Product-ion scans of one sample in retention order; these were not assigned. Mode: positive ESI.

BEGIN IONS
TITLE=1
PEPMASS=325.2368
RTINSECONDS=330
117.053 100
118.056 12
121.098 22
129.096 31
137.065 23
162.125 37
175.162 14
193.193 5
233.035 13
237.193 20
250.264 24
267.269 14
268.275 23
299.268 19
309.189 19
309.300 19
323.224 18
END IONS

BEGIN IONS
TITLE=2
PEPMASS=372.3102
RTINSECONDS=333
98.059 16
99.085 14
107.053 14
115.088 38
124.093 17
133.095 16
141.093 15
150.068 19
160.080 11
185.118 23
189.161 12
249.182 14
268.266 26
269.258 15
300.131 16
311.214 11
313.229 18
337.301 11
343.194 18
353.311 37
370.243 22
372.316 100
END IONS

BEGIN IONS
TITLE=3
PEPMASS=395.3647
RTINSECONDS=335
93.044 18
95.085 13
107.085 17
110.073 86
111.078 19
153.111 21
155.074 15
156.076 100
157.087 15
197.201 48
198.183 28
257.213 14
307.150 14
345.239 17
348.300 26
363.132 16
376.319 13
377.269 28
378.353 24
379.365 15
393.284 16
393.330 28
END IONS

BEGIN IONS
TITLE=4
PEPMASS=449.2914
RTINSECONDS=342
209.114 11
245.180 10
247.122 10
261.187 13
276.098 11
301.151 15
324.168 14
324.208 100
325.208 37
350.193 16
367.212 18
368.212 12
371.275 60
372.276 13
413.202 14
433.333 11
435.464 14
438.205 10
444.154 10
447.283 11
447.356 12
449.290 93
END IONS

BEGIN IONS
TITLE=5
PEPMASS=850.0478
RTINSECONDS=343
84.045 3
105.071 4
189.129 3
245.940 8
302.307 4
329.965 4
338.926 4
355.965 4
357.203 4
411.943 8
439.997 3
523.947 4
543.964 4
555.301 3
563.963 15
583.977 7
655.983 5
675.994 9
676.969 4
808.000 100
808.999 15
850.053 40
END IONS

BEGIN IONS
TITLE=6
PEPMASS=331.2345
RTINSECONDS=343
157.118 8
173.087 11
175.156 7
219.200 8
231.173 6
237.224 7
251.187 8
252.200 7
253.217 13
255.213 6
255.234 3
268.264 9
271.204 100
272.210 27
273.229 6
296.209 4
311.256 9
313.229 4
315.244 7
329.266 10
END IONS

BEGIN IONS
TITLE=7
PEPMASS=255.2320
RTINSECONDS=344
95.087 19
101.060 24
111.083 21
112.124 18
121.103 19
125.100 19
135.114 14
141.172 23
143.104 14
144.109 21
149.134 19
157.121 25
158.129 15
167.146 19
179.183 17
185.150 9
219.216 40
237.225 72
239.201 12
239.227 19
255.235 100
END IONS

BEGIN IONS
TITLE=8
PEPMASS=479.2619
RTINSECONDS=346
95.054 26
133.092 24
166.089 26
241.030 45
242.040 47
242.185 28
273.231 28
296.290 32
307.162 26
308.295 56
352.214 25
360.246 25
387.157 27
397.266 21
429.177 23
456.172 26
460.806 31
462.273 29
463.212 24
477.293 73
477.342 26
479.258 100
END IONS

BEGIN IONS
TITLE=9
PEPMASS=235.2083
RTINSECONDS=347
99.080 35
121.127 14
137.135 35
151.152 44
162.979 34
168.136 46
191.174 31
192.028 20
199.151 30
211.058 27
217.203 100
218.204 34
END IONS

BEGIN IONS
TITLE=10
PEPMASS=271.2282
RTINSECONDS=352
90.951 14
97.103 41
125.135 12
187.079 15
194.811 3
197.149 13
216.187 9
217.194 32
223.166 24
234.226 11
235.213 38
252.205 40
253.222 100
254.222 22
255.166 17
END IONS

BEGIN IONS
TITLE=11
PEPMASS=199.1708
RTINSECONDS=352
97.065 100
97.101 100
158.966 93
163.148 62
181.124 94
181.162 85
END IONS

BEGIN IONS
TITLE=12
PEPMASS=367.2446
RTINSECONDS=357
80.921 9
156.079 8
163.153 8
203.133 7
209.034 11
301.202 7
310.200 7
318.284 6
327.201 31
328.205 7
343.156 9
345.209 40
346.211 8
349.195 8
351.245 6
365.021 6
365.137 100
365.226 34
365.259 24
365.282 15
365.357 6
367.239 74
END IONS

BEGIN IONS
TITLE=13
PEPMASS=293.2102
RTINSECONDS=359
79.941 6
103.049 7
127.074 8
147.118 10
171.131 9
179.103 7
193.121 10
229.211 9
236.079 7
251.209 11
255.215 11
259.204 9
271.032 10
277.210 8
291.194 15
293.208 100
END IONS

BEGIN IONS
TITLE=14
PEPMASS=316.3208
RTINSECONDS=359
101.082 24
109.105 14
119.090 19
132.110 9
132.134 8
132.933 9
145.103 17
149.059 11
220.215 14
221.106 11
235.193 12
237.224 16
243.232 12
253.226 13
256.241 14
268.300 14
274.196 16
280.268 9
298.315 39
299.312 17
314.269 11
316.324 100
END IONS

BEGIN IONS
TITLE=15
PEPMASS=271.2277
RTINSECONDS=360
95.085 10
99.077 17
135.117 14
143.107 15
149.130 24
155.144 9
161.134 21
169.129 22
171.066 16
171.138 28
217.194 11
225.219 11
233.223 15
235.213 20
236.218 31
241.224 9
252.204 21
253.209 23
254.250 15
255.233 14
271.231 100
END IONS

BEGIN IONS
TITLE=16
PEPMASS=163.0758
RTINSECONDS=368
82.920 4
95.045 5
105.034 36
113.970 5
163.077 100
END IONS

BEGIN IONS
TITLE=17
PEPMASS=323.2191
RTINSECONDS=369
107.086 21
147.114 19
171.142 22
199.178 36
205.121 32
221.158 11
231.179 21
239.198 23
261.147 25
279.196 19
281.245 26
291.198 18
307.271 22
317.201 21
321.140 25
321.241 100
323.217 75
END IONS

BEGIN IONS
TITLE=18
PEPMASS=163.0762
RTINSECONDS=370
95.089 9
105.035 46
163.077 100
END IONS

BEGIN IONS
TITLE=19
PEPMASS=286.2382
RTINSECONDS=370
76.039 87
97.106 59
137.101 14
174.118 15
199.210 16
211.208 100
212.212 15
231.225 12
240.230 16
244.239 14
249.226 29
257.243 8
267.235 13
269.206 14
270.239 6
271.237 6
272.227 14
284.330 8
END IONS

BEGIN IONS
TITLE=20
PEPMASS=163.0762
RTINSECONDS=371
105.034 43
163.076 100
END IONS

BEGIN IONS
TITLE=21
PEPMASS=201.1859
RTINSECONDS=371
96.086 20
201.186 100
END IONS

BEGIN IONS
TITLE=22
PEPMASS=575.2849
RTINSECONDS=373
113.135 1
133.084 2
141.172 2
207.099 1
223.152 1
279.195 1
293.211 3
303.224 1
305.211 3
307.224 11
308.226 3
327.201 4
337.233 1
455.333 7
471.316 2
495.331 4
495.385 13
496.394 3
561.291 1
573.394 2
573.423 1
575.282 100
END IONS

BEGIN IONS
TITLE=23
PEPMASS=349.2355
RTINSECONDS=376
121.044 6
149.085 12
166.084 8
177.114 10
195.124 12
202.107 9
211.146 12
227.190 7
235.161 8
242.212 12
283.080 9
325.144 4
333.664 3
347.145 7
347.248 12
349.233 100
END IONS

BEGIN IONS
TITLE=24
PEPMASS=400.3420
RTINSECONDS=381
85.028 3
109.106 4
125.098 4
133.089 4
189.058 2
199.071 5
209.137 2
239.234 3
283.266 3
296.302 10
297.181 3
297.292 3
320.171 3
341.282 7
359.107 3
366.364 3
381.333 3
382.314 3
398.242 3
398.303 3
398.326 3
400.345 100
END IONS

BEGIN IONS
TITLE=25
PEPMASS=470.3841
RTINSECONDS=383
119.084 3
127.146 2
137.098 4
139.148 5
145.052 3
145.093 4
164.153 3
175.149 3
203.183 2
242.165 3
243.120 3
250.164 3
253.138 4
261.222 3
279.205 6
296.233 3
300.284 3
378.285 3
395.317 4
407.330 3
464.288 2
470.385 100
END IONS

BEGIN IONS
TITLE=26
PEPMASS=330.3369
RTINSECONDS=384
97.065 52
119.087 44
153.120 31
187.153 50
189.161 64
191.172 58
198.134 39
212.240 17
214.113 31
218.183 47
223.210 61
233.192 43
254.284 29
282.311 70
287.259 15
312.331 100
313.256 62
313.671 12
328.702 28
END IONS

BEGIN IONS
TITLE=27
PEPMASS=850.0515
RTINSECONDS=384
185.128 3
227.943 4
248.918 7
287.954 4
299.935 5
331.198 3
337.948 4
348.971 4
427.394 4
476.310 3
494.285 4
523.955 5
543.961 8
563.976 7
675.943 5
675.989 7
693.987 3
696.011 3
733.504 3
808.003 100
808.996 21
850.054 30
END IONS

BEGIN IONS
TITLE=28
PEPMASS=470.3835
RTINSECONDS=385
85.028 13
86.032 5
137.138 7
145.051 6
157.055 8
169.051 7
173.089 8
183.119 4
184.135 5
187.025 4
188.039 4
188.156 5
189.159 5
198.109 7
254.244 4
309.237 5
352.117 4
367.243 4
453.314 4
453.343 6
454.406 4
470.381 100
END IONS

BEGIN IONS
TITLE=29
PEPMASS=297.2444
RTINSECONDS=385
95.085 10
101.085 9
121.105 12
124.124 15
135.118 13
175.145 12
183.138 33
184.149 11
189.116 9
195.133 9
207.174 10
217.198 12
243.207 11
244.148 14
251.236 48
252.234 11
254.245 9
257.240 12
261.220 26
279.232 100
295.187 14
295.222 14
END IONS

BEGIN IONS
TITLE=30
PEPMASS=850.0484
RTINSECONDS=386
176.114 5
221.946 5
227.935 5
257.941 5
259.940 5
268.215 5
271.191 6
288.001 5
324.325 7
391.933 6
471.969 6
477.317 5
499.258 5
543.952 9
555.324 5
563.953 5
675.974 15
808.000 100
808.997 29
810.002 6
847.540 5
850.039 38
END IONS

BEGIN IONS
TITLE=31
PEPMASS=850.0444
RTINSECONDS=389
162.959 3
175.126 4
256.974 4
276.982 4
279.958 5
319.936 4
322.253 4
334.232 4
341.920 4
451.996 4
495.959 4
526.348 3
543.974 6
563.970 8
655.990 5
659.359 4
675.979 18
695.030 4
808.005 100
808.827 4
809.007 24
850.056 32
END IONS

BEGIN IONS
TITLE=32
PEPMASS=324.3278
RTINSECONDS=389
111.080 10
119.086 9
123.120 7
125.102 8
163.115 11
194.134 11
206.173 8
247.243 11
250.227 10
265.257 7
277.213 13
278.215 12
279.230 9
281.144 5
293.230 6
305.249 12
306.256 8
306.321 6
307.267 9
322.202 9
322.253 10
324.329 100
END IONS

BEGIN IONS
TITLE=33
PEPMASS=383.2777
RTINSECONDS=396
98.985 15
120.063 7
166.129 35
186.134 20
199.051 22
208.120 18
238.168 19
239.138 24
247.242 20
266.203 19
277.138 11
283.143 14
293.175 19
323.262 12
338.332 24
359.222 32
361.042 7
363.303 19
373.186 22
381.215 29
381.264 17
383.275 100
END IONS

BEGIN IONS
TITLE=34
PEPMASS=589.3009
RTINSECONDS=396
145.086 4
149.060 3
177.092 4
252.122 4
289.173 4
290.218 4
291.161 3
293.209 6
305.210 8
307.223 5
319.230 4
321.241 12
353.217 4
407.110 5
465.372 3
469.353 6
509.349 5
509.406 7
510.355 3
587.326 7
587.382 5
589.302 100
END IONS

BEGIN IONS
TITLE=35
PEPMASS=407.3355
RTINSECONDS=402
87.054 12
89.060 46
117.096 11
133.087 51
134.091 9
151.098 9
158.112 8
177.116 28
237.113 11
239.154 23
240.154 14
254.245 7
257.246 20
281.231 11
301.275 15
325.277 100
326.275 43
327.278 9
349.278 8
385.176 10
389.374 8
405.258 13
END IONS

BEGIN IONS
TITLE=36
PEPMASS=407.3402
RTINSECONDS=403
80.946 10
117.056 7
121.067 10
125.071 19
133.089 29
155.103 12
189.163 12
217.124 10
225.158 9
239.154 20
257.246 13
277.135 7
289.212 11
303.146 9
311.254 10
325.269 100
326.276 24
327.277 9
342.294 11
405.249 11
405.352 7
407.335 57
END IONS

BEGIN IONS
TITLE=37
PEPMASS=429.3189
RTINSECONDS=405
98.919 13
137.057 12
157.128 10
171.114 10
185.080 9
187.159 12
191.064 9
197.073 11
272.149 9
324.328 23
325.317 9
326.333 9
335.266 10
347.323 12
369.309 21
386.199 13
395.188 11
427.204 29
427.361 45
427.395 9
427.421 10
429.323 100
END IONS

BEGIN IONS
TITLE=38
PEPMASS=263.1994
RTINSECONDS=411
113.095 14
121.101 16
138.102 5
203.177 12
217.071 13
245.235 18
263.203 100
END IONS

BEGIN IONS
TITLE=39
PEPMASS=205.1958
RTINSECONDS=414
95.089 11
107.092 7
110.107 6
121.104 16
135.117 6
149.133 10
150.139 16
163.153 6
205.198 100
END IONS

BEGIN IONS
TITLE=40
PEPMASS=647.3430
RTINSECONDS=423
177.119 1
265.104 1
267.056 1
307.222 1
309.127 1
321.251 1
323.254 1
331.225 1
335.251 2
336.287 1
347.252 1
348.258 1
439.325 1
527.391 7
528.393 4
543.405 1
567.381 1
567.434 2
567.466 1
568.445 2
645.429 1
647.335 100
END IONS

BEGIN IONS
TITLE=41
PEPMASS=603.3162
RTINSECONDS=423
89.061 16
101.084 18
121.043 15
163.115 13
189.156 16
195.054 17
237.215 17
273.169 14
283.252 30
301.205 14
309.241 15
323.254 20
324.243 18
328.308 14
351.194 14
374.229 19
375.175 13
483.360 78
484.358 14
523.407 100
524.401 17
601.365 26
END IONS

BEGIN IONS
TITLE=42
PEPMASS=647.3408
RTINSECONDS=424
105.071 2
154.145 1
184.127 2
200.138 2
239.090 1
265.116 2
277.175 1
283.175 2
302.227 1
307.159 1
329.306 2
333.235 2
347.256 5
348.246 1
371.234 2
527.394 10
528.395 2
567.457 2
568.381 1
568.435 2
645.415 1
647.337 100
END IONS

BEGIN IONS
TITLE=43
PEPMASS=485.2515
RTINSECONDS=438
81.072 1
89.062 1
95.088 2
97.101 2
109.103 2
123.120 1
195.121 2
207.209 1
225.223 23
226.229 6
243.231 14
244.236 4
245.232 1
251.095 1
261.247 3
405.355 6
406.364 1
482.302 1
482.369 1
482.399 1
483.370 2
485.252 100
END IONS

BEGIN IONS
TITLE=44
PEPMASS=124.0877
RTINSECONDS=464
123.966 20
124.087 100
END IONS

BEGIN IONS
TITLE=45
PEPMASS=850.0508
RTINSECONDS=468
219.216 5
227.922 4
245.930 4
299.924 9
342.916 4
359.951 5
451.951 9
499.256 4
499.291 4
543.946 4
563.958 7
583.958 4
635.977 4
655.969 8
675.984 18
676.972 4
808.000 100
809.006 21
809.992 7
847.533 7
847.598 8
850.039 30
END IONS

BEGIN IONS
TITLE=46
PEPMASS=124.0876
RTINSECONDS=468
123.966 19
124.064 4
124.088 100
END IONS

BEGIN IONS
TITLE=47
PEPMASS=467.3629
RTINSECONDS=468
107.089 6
151.101 6
159.118 6
173.136 5
191.175 5
203.178 5
269.253 6
275.247 5
300.083 5
327.282 5
328.314 5
391.339 6
407.329 100
408.325 8
409.341 9
421.324 5
424.331 5
427.345 5
449.328 5
465.315 31
465.396 10
467.358 44
END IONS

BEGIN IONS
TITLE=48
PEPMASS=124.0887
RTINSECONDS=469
123.080 4
123.965 23
124.036 2
124.088 100
124.121 4
END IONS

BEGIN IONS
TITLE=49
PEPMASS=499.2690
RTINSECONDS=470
88.027 4
145.100 4
160.132 4
161.132 4
167.050 4
172.056 4
184.105 4
187.115 4
221.224 4
234.139 3
237.191 4
249.152 6
279.241 6
290.180 4
346.240 4
381.272 4
395.307 6
419.368 13
420.384 7
481.341 5
497.357 50
499.267 100
END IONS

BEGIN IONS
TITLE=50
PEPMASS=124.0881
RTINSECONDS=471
95.052 4
124.087 100
END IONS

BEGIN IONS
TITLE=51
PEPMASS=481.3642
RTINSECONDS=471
97.102 2
100.077 2
111.117 2
123.043 2
155.077 2
187.133 2
196.141 2
205.120 2
213.165 2
214.210 2
223.102 2
235.130 2
239.235 2
256.215 2
279.160 2
321.242 3
321.325 3
441.122 2
463.303 2
463.414 3
479.355 5
481.365 100
END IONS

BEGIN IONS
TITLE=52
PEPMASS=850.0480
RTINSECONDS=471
143.105 4
227.929 6
245.937 5
276.963 4
431.945 5
440.015 4
451.957 4
467.365 4
471.960 6
543.300 4
543.966 4
583.997 5
635.977 5
675.976 14
677.020 4
807.999 100
809.006 20
810.011 5
846.501 4
847.505 5
847.560 5
850.052 35
END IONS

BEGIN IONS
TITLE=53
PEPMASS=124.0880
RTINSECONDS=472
123.120 4
123.964 18
124.045 6
124.088 100
END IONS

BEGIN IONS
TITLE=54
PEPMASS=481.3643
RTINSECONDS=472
83.050 5
85.026 5
95.089 4
191.141 4
193.109 3
255.237 4
280.268 8
283.187 3
294.284 4
298.269 4
312.184 5
312.326 6
321.292 4
333.271 3
343.211 5
372.258 4
410.300 3
415.317 3
420.295 4
447.259 4
479.344 16
481.365 100
END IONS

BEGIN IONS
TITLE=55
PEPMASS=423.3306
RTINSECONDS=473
124.055 78
132.102 37
155.035 44
201.173 53
241.069 66
243.209 40
244.218 48
247.209 70
293.228 57
309.243 37
344.192 35
357.208 35
359.164 32
363.283 39
377.329 39
380.305 48
385.250 39
407.355 48
421.222 47
421.256 39
421.306 100
421.372 48
END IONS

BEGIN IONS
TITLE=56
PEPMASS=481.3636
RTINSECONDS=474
93.074 4
95.085 3
136.122 2
162.140 3
210.077 3
227.127 3
233.154 3
235.077 3
242.213 3
243.233 4
269.179 3
281.273 4
282.198 3
298.287 5
326.228 3
329.242 2
355.030 3
425.347 3
441.311 3
463.377 3
479.350 3
481.368 100
END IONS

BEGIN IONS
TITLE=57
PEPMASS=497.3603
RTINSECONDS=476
87.047 8
109.102 7
125.132 8
167.106 7
175.119 9
183.101 6
195.124 9
208.180 9
235.210 7
257.181 8
328.081 7
366.328 7
379.266 9
381.278 40
382.282 23
419.393 9
423.287 18
462.431 12
471.356 7
480.437 19
495.346 10
497.366 100
END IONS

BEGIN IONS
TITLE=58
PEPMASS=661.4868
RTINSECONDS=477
83.088 2
175.133 2
177.114 2
185.098 2
191.071 2
205.107 2
223.083 2
233.060 2
237.152 2
244.167 2
296.250 2
297.282 2
337.106 3
353.240 2
376.150 2
429.318 2
447.313 2
641.465 2
658.543 2
659.319 2
659.469 2
661.490 100
END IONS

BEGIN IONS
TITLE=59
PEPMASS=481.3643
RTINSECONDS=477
97.074 4
111.057 3
144.104 3
175.088 5
179.115 3
187.098 5
193.087 4
195.063 3
201.163 3
224.172 3
242.214 6
255.174 4
277.227 3
280.260 15
305.281 3
439.325 8
441.321 3
462.425 6
478.334 3
479.342 12
479.435 3
481.367 100
END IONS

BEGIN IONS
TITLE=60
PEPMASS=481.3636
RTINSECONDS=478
85.028 9
124.085 9
164.111 8
190.091 12
194.153 6
200.203 13
223.125 19
233.184 6
238.114 7
247.133 6
248.241 6
280.264 15
281.254 9
283.256 6
298.278 15
367.336 10
439.306 11
467.385 6
479.199 6
479.325 19
479.369 16
481.365 100
END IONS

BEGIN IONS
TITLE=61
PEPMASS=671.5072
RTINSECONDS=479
87.048 8
117.097 7
153.129 7
153.172 7
175.128 8
211.053 7
221.074 6
221.141 6
263.073 6
341.293 6
343.196 6
358.188 6
359.222 8
415.304 7
469.354 6
652.460 6
656.310 8
668.468 6
668.509 10
668.553 7
669.463 9
671.513 100
END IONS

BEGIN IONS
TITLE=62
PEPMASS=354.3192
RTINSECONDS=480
95.012 20
113.078 14
163.142 21
194.170 14
227.197 14
267.261 21
271.244 17
278.882 12
289.252 16
295.289 12
307.262 26
308.269 22
313.296 18
318.727 10
319.273 6
331.299 29
332.314 22
339.180 14
345.318 12
354.318 100
END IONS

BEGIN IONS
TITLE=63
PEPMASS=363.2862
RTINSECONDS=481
82.026 10
232.120 11
234.032 6
247.127 11
251.122 8
255.229 5
265.139 9
266.142 7
276.146 6
335.261 9
347.290 5
361.238 5
361.271 7
361.319 2
363.288 100
END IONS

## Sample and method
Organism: Homo sapiens
MS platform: maXis
Preparation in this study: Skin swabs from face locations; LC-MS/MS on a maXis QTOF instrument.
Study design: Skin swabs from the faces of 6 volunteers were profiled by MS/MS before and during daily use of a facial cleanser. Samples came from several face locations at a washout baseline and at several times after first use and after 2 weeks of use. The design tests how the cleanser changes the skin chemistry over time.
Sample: treatment: Colgate facial cleanser; material: facial skin swab; time: day 14, 0 hours after use
Study: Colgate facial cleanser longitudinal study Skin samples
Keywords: Facial cleanser, skin, temporal
Accession: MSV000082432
